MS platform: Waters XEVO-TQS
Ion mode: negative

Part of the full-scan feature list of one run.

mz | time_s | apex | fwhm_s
135.079 | 377 | 1.6e6 | 40
296.794 | 379 | 4.7e6 | 108
301.659 | 379 | 4.5e6 | 105
283.606 | 379 | 4.4e6 | 16
403.508 | 379 | 4.3e6 | 37
403.444 | 379 | 3.2e6 | 113
403.188 | 379 | 2.4e6 | 63
134.823 | 379 | 2.3e6 | 29
94.744 | 379 | 2.1e6 | 24
477.955 | 379 | 2.0e6 | 32
94.936 | 379 | 1.9e6 | 29
403.380 | 379 | 1.8e6 | 21
61.643 | 382 | 4.0e6 | 69
450.109 | 382 | 3.6e6 | 69
296.410 | 382 | 3.5e6 | 111
450.173 | 382 | 3.0e6 | 21
478.019 | 382 | 2.6e6 | 21
338.725 | 382 | 2.6e6 | 79
403.828 | 382 | 2.5e6 | 37
293.209 | 382 | 2.4e6 | 16
165.234 | 382 | 2.0e6 | 24
478.531 | 382 | 2.0e6 | 26
135.015 | 382 | 1.8e6 | 29
205.119 | 382 | 1.7e6 | 34
115.296 | 385 | 1.0e7 | 113
296.730 | 385 | 5.0e6 | 113
178.550 | 385 | 2.3e6 | 37
284.054 | 385 | 2.2e6 | 42
61.835 | 387 | 4.0e6 | 92
401.587 | 387 | 2.9e6 | 47
150.957 | 387 | 2.3e6 | 13
216.258 | 387 | 2.1e6 | 24
392.305 | 387 | 2.0e6 | 13
294.105 | 387 | 1.9e6 | 26
203.262 | 390 | 8.0e6 | 47
254.606 | 390 | 3.8e6 | 108
392.625 | 390 | 3.3e6 | 66
284.118 | 390 | 2.8e6 | 71
213.698 | 390 | 2.5e6 | 21
95.064 | 390 | 2.3e6 | 16
450.622 | 390 | 2.3e6 | 47
134.695 | 390 | 2.1e6 | 32
125.348 | 390 | 1.8e6 | 18
204.671 | 390 | 1.6e6 | 16
294.361 | 393 | 6.5e6 | 100
207.360 | 393 | 4.5e6 | 97
296.346 | 393 | 4.4e6 | 32
401.715 | 393 | 3.5e6 | 90
325.537 | 393 | 2.5e6 | 26
478.275 | 393 | 2.5e6 | 16
208.256 | 393 | 2.2e6 | 16
206.783 | 393 | 2.2e6 | 13
213.634 | 393 | 2.1e6 | 18
115.360 | 393 | 2.0e6 | 18
218.051 | 395 | 7.2e6 | 13
207.872 | 395 | 5.8e6 | 37
145.131 | 395 | 5.3e6 | 13
325.089 | 395 | 4.6e6 | 66
144.939 | 395 | 4.4e6 | 8
217.667 | 395 | 4.3e6 | 13
145.003 | 395 | 3.2e6 | 18
218.307 | 395 | 2.9e6 | 13
478.147 | 395 | 2.5e6 | 18
338.789 | 395 | 2.4e6 | 24
58.442 | 395 | 2.2e6 | 29
283.734 | 395 | 1.6e6 | 11
383.791 | 395 | 1.4e6 | 11
217.923 | 398 | 6.9e6 | 11
217.987 | 398 | 6.3e6 | 16
61.899 | 398 | 5.5e6 | 47
217.859 | 398 | 5.1e6 | 16
218.115 | 398 | 4.8e6 | 11
217.795 | 398 | 4.5e6 | 13
61.771 | 398 | 4.4e6 | 61
61.963 | 398 | 4.4e6 | 50
62.155 | 398 | 4.0e6 | 13
61.707 | 398 | 3.7e6 | 90
165.170 | 398 | 3.6e6 | 42
217.731 | 398 | 3.4e6 | 13
175.029 | 398 | 1.8e6 | 16
61.579 | 401 | 4.0e6 | 84
213.954 | 401 | 2.6e6 | 18
213.826 | 401 | 2.5e6 | 16
172.980 | 401 | 2.0e6 | 21
214.210 | 403 | 5.3e6 | 34
401.011 | 403 | 2.0e6 | 24
314.847 | 406 | 7.4e6 | 34
401.267 | 406 | 4.1e6 | 90
403.636 | 406 | 3.1e6 | 121
214.466 | 408 | 1.0e7 | 148
303.516 | 408 | 8.4e6 | 37
257.935 | 408 | 8.2e6 | 21
312.734 | 408 | 7.9e6 | 29
303.644 | 408 | 7.6e6 | 47
314.398 | 408 | 7.2e6 | 26
390.641 | 408 | 7.0e6 | 32
314.462 | 408 | 6.6e6 | 32
256.334 | 408 | 6.5e6 | 26
312.990 | 408 | 6.3e6 | 29
118.881 | 408 | 5.9e6 | 21
314.142 | 408 | 5.8e6 | 32
390.833 | 408 | 5.1e6 | 26
273.299 | 408 | 5.0e6 | 18
313.054 | 408 | 5.0e6 | 40
316.511 | 408 | 3.8e6 | 29
74.000 | 408 | 3.7e6 | 21
316.703 | 408 | 3.7e6 | 26
73.680 | 408 | 3.3e6 | 18
313.182 | 408 | 3.3e6 | 18
390.321 | 408 | 3.3e6 | 16
403.764 | 408 | 2.6e6 | 76
214.402 | 411 | 1.2e7 | 55
98.522 | 411 | 1.2e7 | 26
117.601 | 411 | 1.2e7 | 21
118.305 | 411 | 1.1e7 | 21
223.621 | 411 | 1.1e7 | 32
272.787 | 411 | 9.0e6 | 21
272.851 | 411 | 9.0e6 | 21
257.487 | 411 | 8.2e6 | 21
272.659 | 411 | 7.8e6 | 11
273.107 | 411 | 7.8e6 | 21
273.043 | 411 | 7.7e6 | 21
312.606 | 411 | 7.6e6 | 29
272.595 | 411 | 7.6e6 | 21
221.828 | 411 | 7.4e6 | 26
390.961 | 411 | 6.8e6 | 8
221.380 | 411 | 6.5e6 | 26
390.705 | 411 | 6.5e6 | 18
273.235 | 411 | 6.1e6 | 18
278.677 | 411 | 5.4e6 | 21
324.961 | 411 | 5.2e6 | 103
391.281 | 411 | 4.8e6 | 16
119.073 | 411 | 4.6e6 | 32
119.201 | 411 | 4.5e6 | 21
118.945 | 411 | 4.5e6 | 32
119.009 | 411 | 4.5e6 | 32
222.084 | 411 | 4.1e6 | 32
390.385 | 411 | 4.0e6 | 18
295.193 | 411 | 3.9e6 | 26
278.741 | 411 | 3.9e6 | 18
73.936 | 411 | 3.6e6 | 16
73.424 | 411 | 3.5e6 | 21
73.872 | 411 | 3.5e6 | 21
311.454 | 411 | 3.5e6 | 134
118.689 | 411 | 3.5e6 | 18
279.189 | 411 | 3.2e6 | 16
278.549 | 411 | 3.2e6 | 18
223.172 | 411 | 3.0e6 | 21
314.078 | 411 | 2.9e6 | 42
401.203 | 411 | 2.7e6 | 126
339.365 | 411 | 2.6e6 | 84
312.030 | 411 | 2.5e6 | 13
401.587 | 411 | 2.4e6 | 18
394.290 | 411 | 2.3e6 | 18
394.482 | 411 | 2.2e6 | 76
223.877 | 414 | 8.8e6 | 26
314.526 | 414 | 8.5e6 | 26
312.414 | 414 | 8.2e6 | 32
215.170 | 414 | 8.0e6 | 34
314.334 | 414 | 6.8e6 | 29
221.572 | 414 | 6.3e6 | 26
314.206 | 414 | 5.3e6 | 26
310.429 | 414 | 4.5e6 | 37
215.234 | 414 | 4.5e6 | 26
278.869 | 414 | 3.8e6 | 21
401.395 | 414 | 2.6e6 | 111
314.270 | 416 | 9.1e6 | 21
312.862 | 416 | 8.7e6 | 26
312.478 | 416 | 8.6e6 | 29
314.590 | 416 | 8.2e6 | 32
312.926 | 416 | 7.4e6 | 24
303.708 | 416 | 6.7e6 | 32
310.941 | 416 | 6.1e6 | 40
310.365 | 416 | 4.3e6 | 45
316.831 | 416 | 3.3e6 | 32
316.575 | 416 | 3.3e6 | 18
301.211 | 416 | 3.0e6 | 119
301.147 | 416 | 2.7e6 | 40
313.118 | 416 | 2.5e6 | 26
304.220 | 416 | 2.1e6 | 18
215.042 | 419 | 1.3e7 | 37
224.005 | 419 | 1.2e7 | 26
272.915 | 419 | 8.9e6 | 21
310.877 | 419 | 8.8e6 | 29
312.350 | 419 | 8.8e6 | 34
312.222 | 419 | 8.7e6 | 29
312.286 | 419 | 8.7e6 | 29
312.670 | 419 | 8.6e6 | 29
273.171 | 419 | 8.6e6 | 21
272.723 | 419 | 8.5e6 | 21
118.369 | 419 | 8.4e6 | 21
303.259 | 419 | 8.1e6 | 34
310.685 | 419 | 8.1e6 | 37
310.813 | 419 | 7.9e6 | 40
221.636 | 419 | 7.6e6 | 37
312.158 | 419 | 7.5e6 | 32
99.354 | 419 | 7.4e6 | 21
225.925 | 419 | 7.0e6 | 37
310.621 | 419 | 6.7e6 | 29
305.692 | 419 | 6.6e6 | 24
310.493 | 419 | 6.6e6 | 24
257.551 | 419 | 6.5e6 | 21
303.387 | 419 | 6.5e6 | 34
305.756 | 419 | 6.1e6 | 24
312.094 | 419 | 5.3e6 | 40
223.237 | 419 | 5.2e6 | 40
324.833 | 419 | 4.4e6 | 42
306.012 | 419 | 4.3e6 | 42
221.316 | 419 | 4.0e6 | 34
310.109 | 419 | 3.7e6 | 26
310.237 | 419 | 3.7e6 | 40
310.173 | 419 | 3.2e6 | 34
74.128 | 419 | 3.2e6 | 18
392.817 | 419 | 2.5e6 | 18
118.433 | 419 | 2.3e6 | 21
317.023 | 419 | 2.2e6 | 26
214.978 | 422 | 1.3e7 | 32
214.530 | 422 | 1.3e7 | 45
257.423 | 422 | 1.3e7 | 21
212.865 | 422 | 1.2e7 | 37
99.290 | 422 | 1.1e7 | 24
312.798 | 422 | 1.1e7 | 26
212.609 | 422 | 1.1e7 | 40
303.579 | 422 | 1.0e7 | 32
312.542 | 422 | 9.4e6 | 26
305.628 | 422 | 8.9e6 | 24
214.338 | 422 | 8.9e6 | 45
221.700 | 422 | 8.8e6 | 24
303.323 | 422 | 8.2e6 | 42
305.820 | 422 | 8.0e6 | 26
272.979 | 422 | 7.9e6 | 21
303.772 | 422 | 7.0e6 | 47
272.531 | 422 | 7.0e6 | 21
257.743 | 422 | 6.8e6 | 21
305.500 | 422 | 6.7e6 | 26
305.884 | 422 | 6.7e6 | 29
303.964 | 422 | 6.7e6 | 29
258.063 | 422 | 6.5e6 | 21
311.005 | 422 | 6.4e6 | 42
257.871 | 422 | 6.4e6 | 13
272.467 | 422 | 6.3e6 | 18
223.301 | 422 | 6.2e6 | 24
311.070 | 422 | 6.1e6 | 42
221.444 | 422 | 6.1e6 | 18
305.436 | 422 | 6.0e6 | 29
310.749 | 422 | 6.0e6 | 34
118.753 | 422 | 6.0e6 | 24
98.458 | 422 | 5.9e6 | 21
314.910 | 422 | 5.6e6 | 40
257.807 | 422 | 5.6e6 | 21
221.508 | 422 | 5.6e6 | 24
257.999 | 422 | 5.5e6 | 21
304.092 | 422 | 5.4e6 | 21
278.997 | 422 | 5.3e6 | 18
257.679 | 422 | 5.0e6 | 18
314.975 | 422 | 4.9e6 | 32
278.613 | 422 | 4.4e6 | 21
316.319 | 422 | 4.3e6 | 26
119.137 | 422 | 4.2e6 | 21
278.485 | 422 | 4.1e6 | 16
212.225 | 422 | 4.1e6 | 24
118.817 | 422 | 4.0e6 | 24
221.252 | 422 | 3.9e6 | 32
279.061 | 422 | 3.9e6 | 18
301.467 | 422 | 3.8e6 | 45
316.383 | 422 | 3.8e6 | 29
278.933 | 422 | 3.7e6 | 21
74.064 | 422 | 3.6e6 | 18
307.549 | 422 | 3.4e6 | 18
306.076 | 422 | 3.3e6 | 29
316.639 | 422 | 3.2e6 | 34
316.895 | 422 | 3.2e6 | 21
305.180 | 422 | 3.1e6 | 40
316.447 | 422 | 3.1e6 | 37
392.753 | 422 | 2.9e6 | 66
119.265 | 422 | 2.8e6 | 24
118.561 | 422 | 2.4e6 | 18
223.685 | 424 | 1.3e7 | 24
223.557 | 424 | 1.2e7 | 24
212.737 | 424 | 1.1e7 | 53
223.749 | 424 | 1.1e7 | 34
223.813 | 424 | 1.1e7 | 26
212.929 | 424 | 1.0e7 | 55
314.654 | 424 | 9.8e6 | 26
223.429 | 424 | 9.8e6 | 29
314.782 | 424 | 9.7e6 | 26
221.764 | 424 | 9.7e6 | 26
314.718 | 424 | 9.6e6 | 26
223.941 | 424 | 9.6e6 | 32
223.493 | 424 | 9.3e6 | 24
225.989 | 424 | 8.8e6 | 13
223.365 | 424 | 8.4e6 | 24
225.861 | 424 | 8.3e6 | 24
224.069 | 424 | 7.9e6 | 32
221.892 | 424 | 7.9e6 | 29
225.541 | 424 | 7.8e6 | 21
226.053 | 424 | 7.1e6 | 24
225.605 | 424 | 7.0e6 | 26
225.797 | 424 | 6.9e6 | 26
212.289 | 424 | 6.6e6 | 61
225.733 | 424 | 5.8e6 | 34
304.028 | 424 | 5.8e6 | 34
225.477 | 424 | 5.7e6 | 24
310.557 | 424 | 5.7e6 | 37
225.349 | 424 | 5.4e6 | 13
315.039 | 424 | 4.6e6 | 37
224.133 | 424 | 4.5e6 | 29
213.185 | 424 | 4.3e6 | 66
401.651 | 424 | 4.0e6 | 45
302.043 | 424 | 3.6e6 | 21
226.117 | 424 | 3.5e6 | 24
310.301 | 424 | 3.4e6 | 47
73.616 | 424 | 2.8e6 | 18
316.255 | 424 | 2.7e6 | 21
403.316 | 424 | 2.4e6 | 29
225.669 | 427 | 8.1e6 | 29
222.020 | 427 | 7.7e6 | 26
221.956 | 427 | 7.0e6 | 32
303.451 | 427 | 6.7e6 | 50
225.413 | 427 | 4.4e6 | 32
403.188 | 427 | 2.8e6 | 50
145.515 | 430 | 1.3e7 | 8
146.347 | 430 | 1.2e7 | 11
212.545 | 430 | 1.1e7 | 58
212.417 | 430 | 8.4e6 | 58
125.860 | 430 | 8.4e6 | 140
127.909 | 430 | 6.9e6 | 8
301.787 | 430 | 6.4e6 | 24
127.973 | 430 | 6.2e6 | 18
127.845 | 430 | 5.9e6 | 11
255.502 | 430 | 5.4e6 | 18
128.037 | 430 | 5.3e6 | 18
301.723 | 430 | 5.2e6 | 34
128.165 | 430 | 5.0e6 | 16
128.101 | 430 | 4.7e6 | 13
301.403 | 430 | 4.5e6 | 42
301.979 | 430 | 4.3e6 | 34
127.717 | 430 | 4.2e6 | 24
127.781 | 430 | 3.8e6 | 24
401.139 | 430 | 3.1e6 | 108
401.459 | 430 | 2.9e6 | 82
401.779 | 430 | 2.7e6 | 21
403.828 | 430 | 2.3e6 | 37
138.921 | 430 | 2.1e6 | 21
302.107 | 430 | 2.0e6 | 24
146.411 | 432 | 1.2e7 | 8
128.805 | 432 | 1.2e7 | 18
128.997 | 432 | 1.1e7 | 16
128.933 | 432 | 1.1e7 | 16
129.253 | 432 | 1.1e7 | 8
129.125 | 432 | 1.1e7 | 21
128.869 | 432 | 1.1e7 | 8
128.741 | 432 | 1.1e7 | 13
128.613 | 432 | 8.9e6 | 13
128.677 | 432 | 8.8e6 | 16
129.189 | 432 | 8.8e6 | 18
303.131 | 432 | 6.8e6 | 13
303.195 | 432 | 6.1e6 | 37
303.067 | 432 | 5.4e6 | 11
301.531 | 432 | 4.7e6 | 116
403.700 | 432 | 2.9e6 | 40
207.552 | 435 | 5.0e6 | 32
140.841 | 435 | 4.0e6 | 45
140.713 | 435 | 3.6e6 | 11
179.254 | 435 | 2.8e6 | 29
164.529 | 435 | 2.5e6 | 26
450.237 | 435 | 2.3e6 | 34
401.587 | 435 | 2.3e6 | 21
401.843 | 435 | 2.2e6 | 53
114.400 | 437 | 9.7e6 | 79
141.225 | 437 | 4.1e6 | 40
114.336 | 437 | 3.9e6 | 90
208.128 | 437 | 3.8e6 | 32
140.777 | 437 | 3.7e6 | 26
141.161 | 437 | 3.5e6 | 34
450.302 | 437 | 1.7e6 | 24
205.439 | 440 | 1.4e7 | 47
203.390 | 440 | 1.3e7 | 76
140.905 | 440 | 4.1e6 | 82
95.256 | 440 | 2.7e6 | 32
450.173 | 440 | 2.4e6 | 21
450.109 | 440 | 2.2e6 | 32
205.375 | 443 | 1.2e7 | 47
205.311 | 443 | 9.3e6 | 50
207.744 | 443 | 5.5e6 | 40
296.602 | 443 | 5.5e6 | 29
295.129 | 443 | 4.8e6 | 13
61.771 | 443 | 3.4e6 | 37
401.267 | 443 | 3.1e6 | 37
255.566 | 443 | 2.6e6 | 21
394.418 | 443 | 2.6e6 | 21
394.674 | 443 | 2.6e6 | 24
179.126 | 443 | 2.6e6 | 18
295.193 | 443 | 2.3e6 | 18
140.585 | 443 | 2.1e6 | 47
392.113 | 443 | 2.1e6 | 24
127.652 | 443 | 1.8e6 | 21
173.108 | 443 | 1.7e6 | 24
132.838 | 445 | 1.4e7 | 18
132.710 | 445 | 1.3e7 | 21
